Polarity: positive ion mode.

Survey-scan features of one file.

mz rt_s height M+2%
418.228 547 1.8e2 -
474.256 547 1.7e2 -
121.067 547 1.7e2 -
489.114 547 1.2e2 -
405.219 547 4.4e1 -
323.048 548 8.5e1 44
267.126 548 6.2e1 -
790.393 548 5.9e1 -
486.109 548 3.4e1 -
488.274 549 7.1e1 -
111.020 552 2.2e2 -
112.018 552 9.2e1 -
101.968 554 4.0e1 -
141.962 556 4.8e1 -
112.018 558 4.8e1 -
133.977 566 3.8e1 -
184.990 571 6.3e1 -
140.956 572 4.6e1 -
133.979 580 4.5e1 -
117.962 581 6.8e1 -
145.958 582 5.9e1 -
112.018 587 3.3e1 -
117.963 596 7.9e1 -
111.020 609 1.4e2 -
135.119 609 3.4e1 -
191.184 610 4.4e1 -
253.220 611 4.7e1 -
213.152 625 7.5e1 -
140.995 626 5.2e1 -
181.126 627 7.1e1 -
139.992 631 4.2e1 -
111.020 632 1.3e2 -
112.019 632 5.5e1 -
158.966 633 5.3e1 -
140.957 635 3.5e1 -
518.332 637 6.2e1 -
476.280 639 3.6e1 -
518.337 642 6.6e1 -
111.020 644 1.5e2 -
112.019 644 5.0e1 -
141.962 644 4.9e1 -
112.017 645 4.8e1 -
101.011 645 4.7e1 -
145.958 652 5.5e1 -
141.000 658 4.1e1 -
186.984 658 3.3e1 -
133.978 662 3.7e1 -
141.959 662 3.6e1 -
113.968 663 4.2e1 -
101.967 669 4.1e1 -
113.966 676 4.9e1 -
140.996 688 5.2e1 -
101.968 694 4.4e1 -
141.961 694 3.3e1 -
140.993 704 5.1e1 -
484.390 716 3.4e1 -
141.967 716 3.3e1 -
145.958 718 4.9e1 -
112.017 719 7.2e1 -
111.020 721 1.6e2 -
140.995 721 5.2e1 -
133.977 725 3.7e1 -
186.985 729 3.4e1 -
112.018 735 5.2e1 -
371.108 749 9.9e1 -
243.889 749 3.4e1 -
297.086 750 3.9e1 -
149.026 751 7.7e1 -
279.165 751 5.2e1 -
893.515 756 5.8e1 14
949.428 756 3.9e1 -
269.179 756 3.5e1 -
335.262 757 4.6e2 -
429.248 757 1.2e2 -
309.211 757 4.6e1 -
447.258 758 2.8e2 -
503.180 758 1.8e2 49
242.962 758 1.1e2 -
261.225 758 8.6e1 -
244.958 758 4.6e1 -
140.997 759 4.8e1 -
140.993 775 4.2e1 -
182.967 777 3.6e1 -
243.890 777 3.5e1 -
138.982 791 5.8e1 -
140.998 792 4.9e1 -
101.968 797 3.9e1 -
111.020 798 1.1e2 -
112.018 798 4.1e1 -
145.959 799 5.1e1 -
243.889 807 3.8e1 -
182.964 812 4.6e1 -
702.562 813 3.6e1 -
111.020 814 1.4e2 -
112.018 814 6.7e1 -
184.987 817 4.3e1 -
790.594 820 4.9e1 -
140.994 821 4.2e1 -
570.467 823 3.8e1 -
182.964 824 4.7e1 -
746.577 825 7.0e1 -
702.548 828 8.1e1 -
658.521 830 6.6e1 -
614.499 834 6.4e1 -
570.469 837 6.3e1 -
526.444 837 5.2e1 -
101.509 838 4.2e1 -
112.018 839 5.8e1 -
746.569 839 4.4e1 -
140.998 839 4.3e1 -
445.130 841 1.5e2 -
494.182 841 9.4e1 -
297.089 841 6.0e1 -
464.141 841 4.9e1 -
463.139 842 8.4e1 -
371.109 842 7.0e1 -
746.582 842 5.4e1 -
485.122 842 4.3e1 -
702.550 845 8.1e1 -
482.417 845 3.6e1 -
111.020 848 1.2e2 -
112.018 848 5.6e1 -
184.988 848 4.4e1 -
658.529 849 6.1e1 -
614.491 850 5.5e1 -
526.439 855 5.0e1 -
138.981 857 5.4e1 -
614.499 867 3.9e1 -
256.269 875 7.0e1 -
112.017 886 4.1e1 -
282.285 890 5.5e1 -
505.199 892 9.5e1 -
242.963 893 4.6e1 -
337.279 894 2.7e2 -
449.275 894 1.9e2 -
431.268 894 1.3e2 -
338.287 896 7.3e1 -
605.126 896 3.7e1 -
431.264 897 1.5e2 -
507.189 897 5.2e1 -
263.243 897 4.9e1 -
450.277 898 5.8e1 -
897.550 900 5.5e1 -
897.533 901 4.4e1 -
621.281 903 3.2e3 11
620.274 903 5.5e2 -
1242.562 903 2.5e2 -
677.199 903 6.8e1 -
679.197 903 4.3e1 -
432.265 903 3.8e1 -
269.182 903 3.5e1 -
653.285 904 4.5e1 -
269.179 904 4.1e1 -
140.992 906 4.6e1 -
745.499 907 1.0e2 -
583.446 907 8.8e1 -
507.193 907 4.3e1 -
780.548 908 5.0e1 -
133.978 909 4.4e1 -
111.020 912 1.2e2 -
112.019 912 5.0e1 -
101.012 913 3.5e1 -
243.890 915 5.5e1 -
674.457 915 3.7e1 -
115.967 916 1.3e2 -
138.981 916 5.6e1 -
184.990 916 3.6e1 -
371.108 917 9.6e1 -
554.188 917 8.3e1 -
117.963 917 5.4e1 -
714.480 917 4.7e1 -
593.286 918 6.3e2 -
592.278 918 7.5e1 -
182.966 918 5.8e1 -
145.958 919 3.4e1 -
782.590 921 1.0e2 -
674.448 922 5.8e1 -
271.276 926 6.9e2 -
431.269 926 4.7e1 -
240.275 926 3.7e1 -
505.192 926 3.3e1 -
272.283 927 1.8e2 -
783.592 927 5.9e1 -
674.457 931 5.9e1 -
384.356 935 1.6e2 -
384.352 939 2.2e2 -
338.347 940 2.9e2 -
484.415 940 6.7e1 -
385.360 940 5.8e1 -
406.334 940 3.4e1 -
111.020 943 6.8e1 -
408.936 946 6.9e1 32
339.347 946 4.3e1 -
406.930 947 4.7e1 -
536.173 952 3.4e1 -
284.299 956 1.6e2 -
773.542 956 4.5e1 -
310.316 961 1.7e2 -
338.349 970 5.2e1 -
102.089 974 3.6e1 -
628.207 975 3.7e1 -
655.286 978 1.0e2 -
607.301 979 2.5e3 12
651.293 979 5.5e1 -
621.286 979 3.6e1 -
606.292 980 2.5e2 -
101.072 996 2.0e2 -
391.291 1000 1.2e2 -
611.198 1004 5.9e1 -
612.196 1004 3.8e1 -
610.197 1007 8.6e1 -
536.175 1016 1.5e2 29
338.349 1021 8.1e1 -
228.201 1021 4.2e1 -
338.343 1024 4.7e1 -
102.094 1056 6.8e1 -
102.130 1056 3.8e1 -
226.957 1063 7.9e1 -
184.988 1069 5.6e2 -
145.957 1069 4.9e2 -
140.996 1069 4.1e2 -
101.969 1069 3.6e2 -
139.992 1069 3.3e2 -
117.963 1069 3.1e2 -
142.995 1069 2.1e2 -
133.979 1069 2.1e2 -
135.976 1069 1.2e2 -
100.963 1069 1.1e2 -
100.510 1070 6.1e2 -
115.967 1070 4.0e2 -
111.020 1070 2.5e2 -
101.511 1070 1.3e2 -
100.014 1070 1.2e2 -
112.020 1070 1.0e2 -
101.014 1070 8.7e1 -
103.963 1070 7.0e1 -
223.995 1070 7.0e1 -
299.890 1070 5.8e1 -
276.902 1070 3.7e1 -
137.969 1071 1.2e2 -
153.965 1071 5.2e1 -
299.897 1071 5.2e1 -
183.970 1071 4.1e1 -
272.894 1071 3.6e1 -
242.898 1071 3.3e1 -
154.972 1072 1.3e2 -
108.965 1072 8.6e1 -
178.994 1072 5.4e1 -
140.957 1073 1.7e2 -
111.972 1075 5.8e1 -
270.891 1075 4.9e1 -
263.875 1076 7.0e1 -
260.882 1076 5.0e1 -
139.968 1076 4.8e1 -
136.463 1076 3.5e1 -
145.934 1077 1.1e2 -
112.960 1077 1.1e2 -
408.794 1077 9.3e1 -
159.970 1077 7.7e1 -
275.894 1077 4.5e1 -
149.957 1077 4.0e1 -
363.798 1077 3.9e1 -
185.991 1077 3.8e1 -
141.961 1078 5.1e2 -
158.963 1078 4.8e2 -
113.964 1078 4.4e2 -
303.885 1078 1.5e2 -
258.885 1078 1.3e2 -
262.868 1078 5.9e1 -
156.971 1078 5.7e1 -
275.891 1078 4.8e1 -
186.961 1079 2.6e2 -
128.955 1079 1.3e2 -
114.972 1079 1.2e2 -
246.869 1079 1.0e2 -
117.939 1079 8.5e1 -
287.896 1079 5.6e1 -
130.970 1080 1.2e2 -
410.789 1080 4.5e1 -
117.936 1081 6.3e1 -
257.856 1081 4.9e1 -
301.868 1082 7.3e1 -
447.775 1082 3.5e1 -
439.772 1082 3.3e1 -
261.868 1084 4.4e1 -
443.773 1084 4.1e1 -
302.858 1085 8.0e1 -
444.777 1085 3.6e1 -
441.773 1088 3.3e1 -
442.770 1088 3.3e1 -
300.863 1095 3.3e1 -
303.882 1096 4.3e1 -
304.868 1100 4.2e1 -
186.961 1112 1.0e2 -
145.931 1115 4.5e1 -
145.957 1119 1.0e2 -
114.965 1120 3.8e1 -
145.933 1124 6.3e1 -
186.969 1141 8.0e1 -
114.960 1148 3.3e1 -
